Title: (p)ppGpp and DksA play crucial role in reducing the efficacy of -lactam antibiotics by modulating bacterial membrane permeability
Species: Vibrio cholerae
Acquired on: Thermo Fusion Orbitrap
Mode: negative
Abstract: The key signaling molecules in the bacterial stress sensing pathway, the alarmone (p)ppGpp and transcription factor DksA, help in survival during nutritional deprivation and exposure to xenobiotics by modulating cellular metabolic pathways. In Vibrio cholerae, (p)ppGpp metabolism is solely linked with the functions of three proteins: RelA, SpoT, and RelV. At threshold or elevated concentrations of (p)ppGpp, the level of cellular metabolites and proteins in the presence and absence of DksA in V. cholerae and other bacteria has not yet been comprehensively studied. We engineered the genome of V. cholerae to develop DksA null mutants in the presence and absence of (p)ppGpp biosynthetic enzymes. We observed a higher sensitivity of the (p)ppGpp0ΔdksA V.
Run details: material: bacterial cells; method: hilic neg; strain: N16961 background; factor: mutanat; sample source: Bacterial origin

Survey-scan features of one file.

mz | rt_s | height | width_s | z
136.997 | 1265 | 5.4e3 | 12 | -
572.668 | 1265 | 4.8e3 | 23 | -
510.602 | 1265 | 4.7e3 | 30 | -
324.742 | 1266 | 1.4e4 | 106 | -
520.696 | 1266 | 7.6e3 | 121 | -
592.631 | 1268 | 6.0e3 | 87 | -
692.522 | 1268 | 5.0e3 | 32 | -
418.781 | 1268 | 4.8e3 | 73 | -
267.233 | 1268 | 4.5e3 | 12 | -
320.804 | 1270 | 7.5e3 | 110 | -
534.589 | 1270 | 6.1e3 | 39 | -
418.724 | 1272 | 1.5e4 | 117 | -
378.711 | 1272 | 1.0e4 | 62 | -
117.955 | 1272 | 9.2e3 | 131 | -
436.669 | 1272 | 6.4e3 | 94 | -
460.657 | 1272 | 6.4e3 | 92 | -
592.548 | 1272 | 5.3e3 | 23 | -
670.522 | 1272 | 5.2e3 | 21 | -
310.935 | 1272 | 4.8e3 | 37 | -
450.646 | 1272 | 4.8e3 | 46 | -
306.770 | 1273 | 1.9e4 | 92 | -
398.674 | 1273 | 1.5e4 | 76 | -
492.657 | 1273 | 7.0e3 | 74 | -
444.748 | 1273 | 5.8e3 | 99 | -
134.895 | 1275 | 4.6e4 | 59 | -
346.771 | 1275 | 1.3e4 | 103 | -
478.680 | 1275 | 8.4e3 | 96 | -
406.745 | 1275 | 6.3e3 | 83 | -
550.619 | 1275 | 6.3e3 | 27 | -
172.063 | 1275 | 4.5e3 | 25 | -
322.744 | 1277 | 3.2e4 | 113 | -
402.750 | 1277 | 7.0e3 | 76 | -
534.646 | 1277 | 7.0e3 | 60 | -
382.700 | 1277 | 6.6e3 | 78 | -
362.737 | 1277 | 6.2e3 | 82 | -
378.705 | 1277 | 5.9e3 | 105 | -
630.522 | 1277 | 4.6e3 | 16 | -
494.654 | 1279 | 1.2e4 | 92 | -
450.617 | 1279 | 6.5e3 | 67 | -
672.519 | 1279 | 5.3e3 | 11 | -
341.750 | 1279 | 5.0e3 | 20 | -
320.747 | 1280 | 2.7e4 | 113 | -
436.753 | 1280 | 8.3e3 | 101 | -
308.768 | 1280 | 6.2e3 | 121 | -
572.581 | 1280 | 5.7e3 | 62 | -
74.962 | 1282 | 7.1e3 | 129 | -
398.731 | 1282 | 5.5e3 | 110 | -
93.009 | 1282 | 5.4e3 | 69 | -
498.649 | 1282 | 5.1e3 | 32 | -
566.590 | 1282 | 4.8e3 | 69 | -
304.773 | 1284 | 1.4e4 | 96 | -
161.045 | 1284 | 4.9e3 | 14 | -
458.659 | 1286 | 5.9e3 | 58 | -
154.947 | 1286 | 5.1e3 | 60 | -
570.568 | 1286 | 4.8e3 | 18 | -
468.612 | 1288 | 9.8e3 | 78 | -
380.703 | 1288 | 9.5e3 | 89 | -
113.024 | 1288 | 4.6e3 | 21 | -
706.499 | 1288 | 4.4e3 | 12 | -
394.679 | 1289 | 1.2e4 | 92 | -
466.591 | 1289 | 8.5e3 | 57 | -
326.739 | 1289 | 5.9e3 | 35 | -
540.522 | 1289 | 5.8e3 | 23 | -
400.671 | 1289 | 5.5e3 | 23 | -
119.025 | 1289 | 4.7e3 | 21 | -
438.750 | 1289 | 4.6e3 | 25 | -
668.478 | 1291 | 6.1e3 | 85 | -
416.848 | 1291 | 5.1e3 | 55 | -
396.677 | 1293 | 1.8e4 | 105 | -
570.584 | 1293 | 9.0e3 | 90 | -
480.677 | 1293 | 8.1e3 | 60 | -
169.877 | 1293 | 8.0e3 | 35 | -
542.545 | 1293 | 5.3e3 | 21 | -
594.545 | 1293 | 4.9e3 | 18 | -
227.983 | 1293 | 4.6e3 | 16 | -
102.064 | 1295 | 5.9e3 | 89 | -
458.630 | 1295 | 4.9e3 | 76 | -
194.906 | 1295 | 4.4e3 | 35 | -
340.773 | 1296 | 6.2e3 | 119 | -
628.525 | 1296 | 5.5e3 | 37 | -
344.931 | 1298 | 5.0e3 | 23 | -
544.600 | 1298 | 4.8e3 | 46 | -
302.752 | 1298 | 4.7e3 | 14 | -
520.678 | 1298 | 4.4e3 | 20 | -
496.633 | 1302 | 6.9e3 | 103 | -
100.964 | 1302 | 5.8e3 | 101 | -
243.006 | 1302 | 5.1e3 | 51 | -
630.522 | 1304 | 5.6e3 | 28 | -
644.500 | 1304 | 5.4e3 | 32 | -
496.651 | 1305 | 9.1e3 | 87 | -
124.001 | 1305 | 5.4e3 | 30 | -
328.901 | 1305 | 4.8e3 | 34 | -
209.853 | 1305 | 4.6e3 | 35 | -
370.852 | 1305 | 4.6e3 | 12 | -
159.992 | 1307 | 5.6e3 | 74 | -
225.186 | 1307 | 5.0e3 | 21 | -
414.851 | 1307 | 4.7e3 | 37 | -
526.574 | 1309 | 5.0e3 | 25 | -
151.061 | 1309 | 4.9e3 | 59 | -
242.221 | 1309 | 4.7e3 | 18 | -
